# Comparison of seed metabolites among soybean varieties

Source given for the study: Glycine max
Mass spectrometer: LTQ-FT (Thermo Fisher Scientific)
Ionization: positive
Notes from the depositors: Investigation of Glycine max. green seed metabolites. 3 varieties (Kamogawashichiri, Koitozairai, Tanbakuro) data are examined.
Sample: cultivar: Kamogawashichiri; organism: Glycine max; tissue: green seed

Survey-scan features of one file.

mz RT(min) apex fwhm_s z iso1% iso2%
1040.575 32.53 1.1e4 17 - - -
1039.477 32.53 1.0e4 17 2 100 -
1039.404 32.53 9.7e3 14 2 95 -
1039.442 32.53 9.3e3 14 2 100 -
907.506 32.58 2.0e4 19 1 53 17
761.449 32.58 1.5e4 19 1 55 17
743.437 32.58 9.8e3 19 1 71 -
1054.555 32.62 1.2e4 13 2 113 -
1055.541 32.67 1.5e4 10 1 57 16
380.032 32.67 1.1e4 57 - - -
1070.489 32.74 2.1e4 28 1 35 10
1102.701 32.74 1.3e4 186 1 42 -
1070.561 32.77 1.7e5 23 1 37 11
534.783 32.77 9.0e3 21 2 45 -
923.500 32.81 5.8e4 15 1 56 16
534.771 32.81 9.0e3 23 2 56 -
1069.594 32.84 3.6e4 21 1 55 -
1069.510 32.88 2.9e4 21 - - -
1069.558 32.92 3.2e5 21 - - -
534.762 32.92 1.4e4 26 - - -
1069.408 32.95 2.6e4 28 1 61 20
1101.698 32.95 1.7e4 385 - - -
1085.554 33.02 1.8e4 13 1 66 21
235.180 33.17 1.6e4 65 1 15 -
911.502 33.17 1.1e4 14 1 56 -
1357.647 33.21 1.2e4 10 1 53 -
980.188 33.29 1.9e4 43 - - -
1155.561 33.45 5.2e4 12 1 60 18
1156.063 33.45 1.4e4 12 1 41 -
980.440 33.49 3.8e4 38 2 87 -
784.352 33.49 2.5e4 34 - - -
773.550 33.49 1.4e4 38 - - -
773.148 33.49 1.3e4 43 - - -
810.917 33.49 1.2e4 52 2 57 -
784.753 33.53 5.1e4 41 - - -
784.954 33.53 4.6e4 41 1 9 -
785.354 33.53 2.4e4 36 - - -
773.348 33.53 1.5e4 41 - - -
784.553 33.57 4.4e4 41 - - -
980.690 33.57 3.8e4 38 2 64 -
785.154 33.57 3.7e4 38 - - -
966.434 33.57 2.6e4 26 - - -
966.184 33.57 1.6e4 38 2 89 -
966.935 33.57 1.2e4 31 - - -
965.934 33.57 8.8e3 26 - - -
1069.560 33.61 3.5e4 14 1 55 28
773.749 33.61 1.2e4 27 - - -
1040.049 33.73 4.5e4 21 - - -
1039.547 33.78 1.2e5 26 1 63 20
1039.477 33.78 1.9e4 23 1 62 22
1039.443 33.78 1.5e4 21 1 75 21
404.207 33.78 1.1e4 11 - - -
893.490 33.82 2.6e4 16 1 52 14
1039.575 33.82 1.9e4 28 2 70 -
1039.502 33.82 1.4e4 21 1 68 14
266.233 33.82 8.8e3 16 - - -
1039.404 33.86 1.7e4 21 1 65 20
1039.614 33.86 1.6e4 21 1 62 -
1041.053 33.86 1.4e4 21 2 179 -
235.180 34.11 1.6e4 20 - - -
784.553 34.19 5.5e4 48 - - -
980.690 34.19 5.5e4 48 2 59 -
785.154 34.19 4.5e4 45 - - -
784.352 34.19 3.0e4 45 - - -
785.354 34.19 2.8e4 45 - - -
773.549 34.19 2.6e4 38 - - -
981.441 34.19 1.8e4 45 - - -
980.940 34.23 4.6e4 48 1 13 -
784.776 34.23 1.0e4 45 - - -
784.732 34.23 9.9e3 43 - - -
1009.503 34.23 9.6e3 11 1 48 -
785.755 34.23 9.0e3 35 - - -
980.189 34.26 2.3e4 48 - - -
1115.565 34.26 1.3e4 11 1 53 -
784.954 34.30 6.0e4 45 - - -
966.435 34.30 2.8e4 43 - - -
785.554 34.30 1.5e4 48 - - -
893.992 34.37 2.1e4 12 2 121 -
235.180 34.37 1.5e4 26 - - -
761.449 34.37 9.0e3 16 - - -
893.491 34.41 4.4e4 12 1 57 13
773.949 34.41 1.5e4 33 - - -
980.439 34.45 4.2e4 45 - - -
967.185 34.45 1.2e4 40 - - -
773.348 34.49 2.6e4 49 - - -
773.149 34.49 2.6e4 43 1 29 -
966.184 34.49 2.5e4 49 2 112 -
772.948 34.49 1.4e4 40 - - -
784.753 34.53 6.9e4 45 - - -
609.281 34.53 3.4e4 902 1 25 -
235.181 34.60 1.4e4 8 - - -
923.501 34.73 6.7e5 13 1 56 17
461.737 34.73 3.1e4 13 2 48 -
461.744 34.73 3.0e4 13 2 50 -
378.035 34.73 1.7e4 319 - - -
307.835 34.73 9.4e3 13 3 29 -
923.530 34.76 9.4e4 13 1 47 14
923.478 34.76 7.4e4 15 1 46 13
461.752 34.76 2.9e4 13 2 50 -
923.585 34.76 2.5e4 13 1 48 15
461.766 34.76 1.4e4 13 2 48 -
380.032 34.76 1.0e4 138 - - -
235.180 34.82 1.1e4 8 - - -
1009.503 34.85 2.7e4 12 1 49 14
772.948 34.99 1.1e4 41 - - -
784.775 35.03 8.9e3 38 - - -
476.278 35.07 1.1e4 12 - - -
235.180 35.11 1.7e4 32 - - -
965.933 35.11 1.3e4 38 - - -
773.950 35.11 1.2e4 42 - - -
773.750 35.14 2.0e4 42 - - -
714.552 35.19 3.5e4 153 - - -
966.434 35.19 3.1e4 111 2 60 -
784.353 35.19 2.2e4 38 - - -
893.491 35.45 3.1e5 15 1 52 13
893.992 35.45 7.2e4 15 1 23 -
893.519 35.45 4.0e4 22 1 49 11
446.739 35.45 1.4e4 15 2 46 -
446.733 35.45 1.0e4 15 2 63 -
1339.731 35.45 9.2e3 6 2 104 -
910.517 35.45 9.1e3 15 1 38 -
893.469 35.49 3.2e4 18 1 52 -
1142.148 35.49 9.2e3 13 - - -
893.572 35.49 9.0e3 18 1 60 -
963.250 35.53 9.8e3 20 - - -
235.180 35.64 1.7e4 30 1 16 -
785.554 35.64 1.1e4 53 - - -
1009.503 35.68 1.3e4 17 1 53 -
476.277 35.76 1.3e4 12 - - -
235.181 35.80 1.5e4 9 1 22 -
715.556 36.00 1.8e4 144 - - -
810.917 36.08 1.3e4 495 - - -
235.180 36.28 1.6e4 71 - - -
380.032 36.94 9.4e3 120 - - -
518.324 37.27 6.1e4 17 1 26 4
235.180 37.55 1.8e4 61 1 15 -
478.293 37.63 5.6e4 14 1 31 -
810.416 37.70 1.5e4 541 - - -
518.324 38.12 5.0e4 16 1 25 -
497.311 38.19 8.5e4 14 1 17 -
515.322 38.19 4.7e4 14 1 19 4
532.348 38.19 3.7e4 14 1 37 8
1029.636 38.19 1.3e4 11 - - -
1046.664 38.19 1.3e4 11 1 72 26
380.032 38.19 9.6e3 48 - - -
478.293 38.42 1.5e4 12 1 32 -
738.507 38.63 4.3e4 210 1 49 13
235.181 38.79 1.4e4 10 - - -
515.322 38.83 1.5e4 12 1 16 -
380.032 38.83 9.7e3 34 - - -
235.180 39.00 1.7e4 80 - - -
449.266 39.00 1.5e4 42 1 38 -
380.032 39.25 9.1e3 20 - - -
235.180 40.25 1.6e4 28 - - -
235.180 40.60 1.6e4 20 - - -
534.364 40.81 1.2e4 12 - - -
235.180 40.89 1.7e4 43 - - -
454.293 40.92 1.4e4 15 1 17 -
520.340 40.96 2.1e5 20 1 33 3
520.322 40.96 2.8e4 20 1 23 -
260.166 40.96 9.5e3 17 2 40 -
520.357 40.99 1.8e4 17 1 43 6
520.303 40.99 1.5e4 20 1 11 -
521.354 40.99 1.1e4 27 1 10 -
235.181 41.21 1.5e4 10 - - -
707.465 41.48 1.2e4 431 - - -
235.180 41.57 1.6e4 25 - - -
520.340 42.28 7.1e4 22 1 34 3
520.322 42.28 9.3e3 22 1 26 -
235.180 42.32 1.7e4 54 1 12 -
380.032 42.52 1.0e4 234 - - -
235.180 42.83 1.7e4 49 - - -
736.492 43.22 9.8e3 107 - - -
1118.723 43.39 2.6e4 749 - - -
378.035 43.39 1.6e4 903 - - -
776.539 43.39 1.2e4 65 - - -
937.589 43.39 1.2e4 57 1 59 18
955.619 43.43 1.0e4 65 - - -
613.483 43.55 5.8e4 60 1 36 -
775.536 43.55 2.3e4 62 - - -
954.616 43.55 1.7e4 65 - - -
380.032 43.67 1.1e4 141 - - -
376.038 43.71 2.1e4 1737 - - -
1119.726 43.71 1.6e4 684 - - -
235.181 43.88 1.3e4 10 - - -
235.180 44.17 1.8e4 31 - - -
338.342 44.39 1.5e4 72 1 27 -
235.180 44.78 1.6e4 39 1 14 -
235.180 45.19 1.7e4 47 - - -
235.181 45.28 1.5e4 17 - - -
235.180 46.21 1.7e4 28 - - -
235.180 46.44 1.6e4 28 1 12 -
380.032 46.44 9.3e3 56 - - -
712.536 46.90 9.5e3 33 1 41 10
235.180 47.00 1.7e4 28 - - -
235.180 47.27 1.8e4 19 - - -
391.284 47.67 2.6e4 44 1 11 -
235.180 47.67 1.8e4 71 1 20 -
740.523 48.27 1.9e4 157 - - -
380.032 48.27 1.0e4 165 - - -
